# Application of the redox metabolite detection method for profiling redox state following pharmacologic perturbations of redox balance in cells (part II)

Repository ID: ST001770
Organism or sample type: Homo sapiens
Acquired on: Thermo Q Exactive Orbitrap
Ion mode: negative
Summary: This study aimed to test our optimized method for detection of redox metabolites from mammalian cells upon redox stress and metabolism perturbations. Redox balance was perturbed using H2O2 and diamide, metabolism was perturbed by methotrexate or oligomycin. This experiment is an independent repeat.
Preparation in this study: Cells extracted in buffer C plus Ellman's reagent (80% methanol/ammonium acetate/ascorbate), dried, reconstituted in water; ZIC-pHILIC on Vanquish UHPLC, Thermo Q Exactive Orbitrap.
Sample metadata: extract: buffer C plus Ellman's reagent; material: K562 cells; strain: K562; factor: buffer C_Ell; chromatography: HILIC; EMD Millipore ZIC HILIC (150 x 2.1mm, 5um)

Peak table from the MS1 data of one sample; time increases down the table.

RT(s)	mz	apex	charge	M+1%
471	162.041	2.5e5	-	-
471	371.084	1.9e5	-	-
471	382.064	1.7e5	-	-
471	253.093	1.5e5	-	-
471	135.024	1.2e5	-	-
471	347.110	1.1e5	1	6
471	176.028	9.0e4	-	-
471	137.987	9.0e4	-	-
471	378.073	8.7e4	-	-
471	190.008	7.3e4	-	-
471	830.103	6.9e4	-	-
471	152.035	6.6e4	-	-
471	259.046	6.2e4	-	-
473	242.052	2.2e5	-	-
473	417.189	1.2e5	-	-
474	215.033	9.8e5	1	7
474	117.019	8.4e5	1	5
474	161.046	6.3e5	1	10
474	353.073	5.6e5	1	10
474	143.035	5.5e5	-	-
474	119.035	3.5e5	-	-
474	131.035	2.9e5	-	-
474	370.100	2.6e5	1	16
474	353.157	2.3e5	-	-
474	95.014	2.0e5	-	-
474	135.024	1.6e5	-	-
474	308.099	1.5e5	1	28
474	72.993	1.3e5	-	-
474	324.058	1.2e5	-	-
474	384.051	1.1e5	1	36
474	277.033	1.0e5	-	-
474	151.996	9.6e4	-	-
474	191.039	8.6e4	-	-
474	401.077	7.4e4	-	-
474	114.020	6.8e4	-	-
474	397.080	6.7e4	-	-
474	505.248	6.3e4	-	-
474	403.062	5.9e4	-	-
475	263.041	9.8e4	-	-
476	153.017	4.4e5	-	-
476	196.075	1.2e5	-	-
476	125.024	1.2e5	-	-
476	303.036	9.7e4	-	-
476	357.048	8.9e4	1	34
476	359.120	7.5e4	-	-
476	146.082	7.2e4	-	-
476	213.002	7.0e4	-	-
477	395.995	1.1e5	-	-
478	102.056	4.2e5	-	-
478	135.026	2.3e5	-	-
478	200.068	2.1e5	-	-
478	344.103	1.8e5	1	14
478	329.062	1.5e5	-	-
478	356.067	7.5e4	1	30
478	112.012	7.4e4	-	-
478	284.039	7.2e4	-	-
479	290.089	7.5e5	1	13
480	111.020	8.4e5	-	-
480	164.039	5.8e5	-	-
480	137.034	4.0e5	-	-
480	135.025	3.0e5	-	-
480	135.035	2.1e5	-	-
480	243.062	1.2e5	-	-
480	326.074	1.0e5	1	31
480	171.078	8.4e4	-	-
480	258.042	8.2e4	-	-
480	297.883	8.1e4	-	-
480	338.056	7.7e4	-	-
480	200.057	7.3e4	-	-
480	122.025	7.2e4	-	-
480	394.081	6.5e4	-	-
481	283.022	9.3e4	-	-
482	365.994	6.4e5	1	14
482	345.068	4.2e5	1	9
482	322.083	4.2e5	-	-
482	293.050	1.5e5	-	-
482	331.029	6.4e4	-	-
485	245.114	2.9e5	1	14
485	458.903	1.7e5	1	27
485	343.089	1.3e5	-	-
485	173.082	1.2e5	-	-
485	84.009	1.2e5	-	-
485	325.041	1.1e5	-	-
485	349.014	7.2e4	-	-
486	303.059	2.3e5	1	13
486	377.035	7.4e4	-	-
487	133.014	1.7e5	-	-
487	201.052	1.2e5	-	-
487	315.034	7.9e4	-	-
487	369.122	7.2e4	-	-
487	341.038	6.7e4	-	-
487	319.030	6.1e4	-	-
488	349.040	1.2e5	1	10
488	375.017	7.0e4	-	-
489	357.033	3.9e5	1	9
489	373.063	3.6e5	-	-
489	377.060	3.0e5	1	11
489	351.075	3.0e5	1	16
489	353.036	2.5e5	1	18
489	455.081	2.3e5	1	21
489	168.018	1.4e5	-	-
489	374.059	1.2e5	-	-
489	528.984	1.1e5	-	-
489	524.987	1.0e5	-	-
489	195.051	9.1e4	-	-
489	363.020	6.9e4	-	-
489	257.042	6.1e4	-	-
489	550.966	6.0e4	-	-
489	380.047	5.9e4	-	-
490	337.042	1.6e5	-	-
490	531.000	1.1e5	-	-
490	295.886	1.0e5	-	-
490	333.070	8.0e4	-	-
491	203.054	3.4e5	-	-
491	90.971	1.8e5	-	-
491	112.052	1.2e5	-	-
491	357.068	9.8e4	-	-
491	398.006	8.0e4	-	-
491	134.047	7.6e4	-	-
491	339.058	7.3e4	-	-
491	113.061	6.2e4	-	-
492	503.006	2.9e5	1	14
492	413.072	1.2e5	-	-
492	379.030	5.9e4	-	-
493	211.002	5.9e5	-	-
493	374.013	5.2e5	-	-
493	352.094	4.2e5	-	-
493	108.004	3.0e5	-	-
493	381.085	2.8e5	-	-
493	334.047	2.0e5	-	-
493	337.059	1.7e5	-	-
493	680.954	1.7e5	-	-
493	371.137	9.3e4	-	-
493	299.062	9.1e4	-	-
493	405.008	8.4e4	-	-
493	446.991	7.2e4	-	-
493	378.966	7.0e4	-	-
493	308.068	6.9e4	-	-
493	533.083	6.5e4	-	-
493	237.030	6.4e4	-	-
493	329.073	6.2e4	-	-
493	401.013	5.9e4	-	-
494	463.013	2.9e5	1	17
495	563.043	5.3e5	1	23
495	529.000	5.0e5	1	14
495	75.009	4.6e5	-	-
495	341.019	4.2e5	-	-
495	306.052	4.1e5	-	-
495	481.023	3.5e5	-	-
495	309.064	2.7e5	-	-
495	163.062	2.2e5	-	-
495	355.106	1.8e5	-	-
495	163.032	1.8e5	-	-
495	399.096	1.6e5	-	-
495	93.035	1.5e5	-	-
495	228.951	1.5e5	-	-
495	185.112	1.2e5	-	-
495	227.104	1.2e5	-	-
495	475.011	1.1e5	-	-
495	322.002	1.1e5	-	-
495	326.189	9.0e4	-	-
495	95.980	8.9e4	-	-
495	271.960	6.7e4	-	-
496	278.057	6.8e5	-	-
496	550.060	8.0e4	-	-
497	657.977	9.3e5	-	-
497	138.968	8.3e5	-	-
497	74.007	7.8e5	-	-
497	154.963	7.7e5	-	-
497	316.976	5.7e5	-	-
497	324.099	5.6e5	-	-
497	197.979	5.0e5	-	-
497	313.024	4.3e5	-	-
497	198.986	4.2e5	-	-
497	369.014	2.4e5	1	6
497	341.055	2.4e5	-	-
497	135.024	2.2e5	-	-
497	125.007	2.1e5	-	-
497	140.984	2.1e5	-	-
497	679.960	2.0e5	-	-
497	323.008	1.3e5	-	-
497	418.996	1.3e5	-	-
497	345.105	1.3e5	-	-
497	623.727	1.2e5	2	81
497	507.056	1.2e5	-	-
497	317.109	1.1e5	-	-
497	509.000	1.1e5	-	-
497	223.029	9.7e4	-	-
497	353.054	9.1e4	-	-
497	549.970	8.5e4	-	-
497	359.066	7.4e4	-	-
497	197.912	7.3e4	-	-
497	140.964	6.6e4	-	-
497	239.140	6.5e4	-	-
497	692.015	6.1e4	-	-
497	387.061	5.9e4	-	-
499	369.050	1.1e5	-	-
500	123.999	1.0e6	-	-
500	335.043	7.3e5	1	11
500	108.004	6.6e5	-	-
